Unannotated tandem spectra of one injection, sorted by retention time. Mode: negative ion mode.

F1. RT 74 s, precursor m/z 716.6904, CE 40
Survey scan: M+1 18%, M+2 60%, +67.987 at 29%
61.9950|12
79.8723|13
128.9600|54
146.1204|14
296.8881|34
300.9888|100
560.4854|16
632.2621|15
710.8500|38

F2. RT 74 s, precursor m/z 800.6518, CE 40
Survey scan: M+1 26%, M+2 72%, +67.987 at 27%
128.9592|19
255.2850|13
273.8483|12
299.2649|14
300.9853|100
328.9917|12
362.7909|13
415.0927|12
500.3120|14
710.9911|33

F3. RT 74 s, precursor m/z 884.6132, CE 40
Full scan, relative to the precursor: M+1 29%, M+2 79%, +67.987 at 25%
79.1125|27
90.1206|27
128.9591|31
300.9734|100
301.0311|62

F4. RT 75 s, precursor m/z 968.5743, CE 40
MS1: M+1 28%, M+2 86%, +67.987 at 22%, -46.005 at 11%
123.9389|25
128.9595|39
177.2233|29
220.0821|100
242.7975|30
262.0886|26
296.8868|29
301.0002|43
366.7265|30
557.2228|36

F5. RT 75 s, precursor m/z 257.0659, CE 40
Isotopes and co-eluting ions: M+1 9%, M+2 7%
131.0816|100
156.0773|5
173.1037|82

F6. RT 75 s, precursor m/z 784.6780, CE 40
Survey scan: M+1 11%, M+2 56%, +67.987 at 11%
80.8750|10
152.0261|12
185.1301|10
224.7482|11
267.7426|12
300.9897|100
609.6835|14
709.8450|32

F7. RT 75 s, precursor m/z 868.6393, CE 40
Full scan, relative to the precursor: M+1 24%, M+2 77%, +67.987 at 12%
300.9744|100
301.0165|51
406.1880|28
746.7458|30

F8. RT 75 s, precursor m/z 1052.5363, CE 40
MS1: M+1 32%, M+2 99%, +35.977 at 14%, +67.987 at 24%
190.0641|15
220.1846|16
300.9944|100
311.8342|18
506.3252|16
709.8911|25
1010.5740|18

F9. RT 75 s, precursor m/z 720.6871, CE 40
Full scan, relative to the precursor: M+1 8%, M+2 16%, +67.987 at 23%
101.0825|18
131.0474|25
274.0330|18
300.9622|35
301.0024|100
307.9503|22
521.9235|19
710.5160|37

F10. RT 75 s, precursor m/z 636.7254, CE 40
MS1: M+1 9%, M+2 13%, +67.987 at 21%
128.9592|67
131.0463|69
301.0041|100
307.2793|38
471.8012|36
499.0988|34

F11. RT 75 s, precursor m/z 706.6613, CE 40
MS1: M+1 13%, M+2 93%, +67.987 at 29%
62.4498|5
62.4530|9
76.2464|4
77.3949|4
132.7193|5
151.5677|5
213.5155|100
300.9684|11
301.0099|17
663.7226|6

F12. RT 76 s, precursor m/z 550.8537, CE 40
92.9278|12
108.9018|12
113.0359|27
114.0199|11
128.9585|90
130.9578|10
131.0452|100
212.9233|16
215.0074|55
236.9853|7
296.8842|11
298.8845|10
300.9426|8
301.0030|15
336.7991|8

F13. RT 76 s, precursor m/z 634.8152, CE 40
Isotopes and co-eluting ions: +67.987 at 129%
118.1478|13
127.8648|13
131.0477|16
135.0974|14
249.2736|18
300.9994|100
510.8748|15

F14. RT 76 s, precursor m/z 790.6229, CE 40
56.0794|18
88.0767|20
193.0522|19
218.2660|100
286.2646|20
300.9812|40
308.8691|19

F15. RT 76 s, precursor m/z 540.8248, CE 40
92.9271|45
94.9240|38
108.9012|51
110.8913|7
110.8990|24
118.9306|10
131.0463|14
188.0182|7
214.0629|18
214.0883|100
242.7925|8
300.9989|31
316.7287|8
503.1694|27
504.1723|12

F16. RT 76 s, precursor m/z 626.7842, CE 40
81.0739|39
110.8986|36
182.9981|38
188.2175|38
189.7974|37
300.9937|100
365.3351|43

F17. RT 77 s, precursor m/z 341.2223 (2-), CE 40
59.0127|72
71.0127|50
73.0290|5
85.0284|14
87.0077|22
89.0233|95
101.0233|51
113.0234|29
119.0340|28
125.0234|10
131.0354|6
143.0342|14
149.0466|5
161.0448|54
179.0556|100
215.3870|5

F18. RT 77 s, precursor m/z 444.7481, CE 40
78.9585|30
80.9800|14
110.8984|20
214.1367|17
214.1617|43
214.1972|100
214.2287|24
214.2540|12
214.8770|38
214.8976|63
214.9174|38
214.9446|17
250.0044|13
300.9819|42

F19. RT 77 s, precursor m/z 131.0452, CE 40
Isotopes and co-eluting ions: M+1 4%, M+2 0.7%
54.0333|49
61.4606|37
62.4229|38
62.4271|100
92.1831|39

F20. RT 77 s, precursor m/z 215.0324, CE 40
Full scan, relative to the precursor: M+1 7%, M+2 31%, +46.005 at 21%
78.9579|100
79.9568|7
94.9798|33
114.0197|11
131.0455|27
140.0107|56
141.0148|38
152.9967|8
154.0004|13
204.0067|7
215.0287|90

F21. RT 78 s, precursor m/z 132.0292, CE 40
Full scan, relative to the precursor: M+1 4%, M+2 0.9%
75.0165|82
83.2247|94
84.5637|86
122.3980|100

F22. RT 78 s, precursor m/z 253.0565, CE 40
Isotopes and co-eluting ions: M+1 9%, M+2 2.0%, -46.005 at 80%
59.0127|27
71.0127|43
72.9920|50
73.0284|15
83.0127|7
89.0233|30
97.0285|11
99.0075|8
101.0233|50
103.0026|10
113.0235|11
125.0234|9
133.0133|37
143.0341|17
163.0241|66
193.0352|10
195.0511|10
253.0566|100

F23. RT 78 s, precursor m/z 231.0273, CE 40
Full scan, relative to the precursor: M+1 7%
78.9579|100
96.9685|61
231.0277|75

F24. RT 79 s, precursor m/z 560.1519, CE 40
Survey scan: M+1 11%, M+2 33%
59.0126|6
78.9579|38
79.8730|7
92.9274|15
139.9014|6
168.0327|15
168.0452|26
199.0692|6
218.0360|21
300.9937|38
341.1128|11
377.0858|100

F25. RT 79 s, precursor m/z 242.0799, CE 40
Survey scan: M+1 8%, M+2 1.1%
78.9580|91
152.9951|17
168.0425|46
171.0056|4
242.0799|100

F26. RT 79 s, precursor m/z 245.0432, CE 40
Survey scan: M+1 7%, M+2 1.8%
78.9579|52
96.9686|4
152.9951|67
171.0058|31
245.0433|100

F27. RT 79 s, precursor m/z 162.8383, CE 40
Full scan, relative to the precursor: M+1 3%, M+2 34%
59.0127|1
71.0127|1
72.9926|1
85.0284|1
101.0232|1
162.8384|100

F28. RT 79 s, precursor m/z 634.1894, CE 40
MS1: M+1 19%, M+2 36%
59.8878|10
76.8794|10
78.9585|18
152.9956|15
168.0442|18
242.0800|100
285.2545|10
292.0758|39
296.8311|11
300.9816|62
377.0890|25
426.9018|9

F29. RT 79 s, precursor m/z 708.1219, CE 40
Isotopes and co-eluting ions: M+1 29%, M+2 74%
58.9226|13
72.0729|14
98.8902|14
108.9016|26
215.8213|100
215.8478|38
236.0449|12
300.9690|23
301.0042|31
398.7052|15
672.7687|16

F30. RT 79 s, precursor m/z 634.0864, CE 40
78.9584|19
85.0283|10
97.9233|9
108.9018|10
168.0441|10
216.1837|9
216.2157|47
216.2387|49
216.2669|13
242.0794|100
292.0767|22
300.9984|43
326.1920|11
376.0204|10
377.0913|21

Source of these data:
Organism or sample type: Triticum aestivum
Mass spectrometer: Thermo Q Exactive HF-X Orbitrap
Extract: 80% methanol
Strain: Zhengmai 7698
Material: grain
Method: negative polarity, C18
Run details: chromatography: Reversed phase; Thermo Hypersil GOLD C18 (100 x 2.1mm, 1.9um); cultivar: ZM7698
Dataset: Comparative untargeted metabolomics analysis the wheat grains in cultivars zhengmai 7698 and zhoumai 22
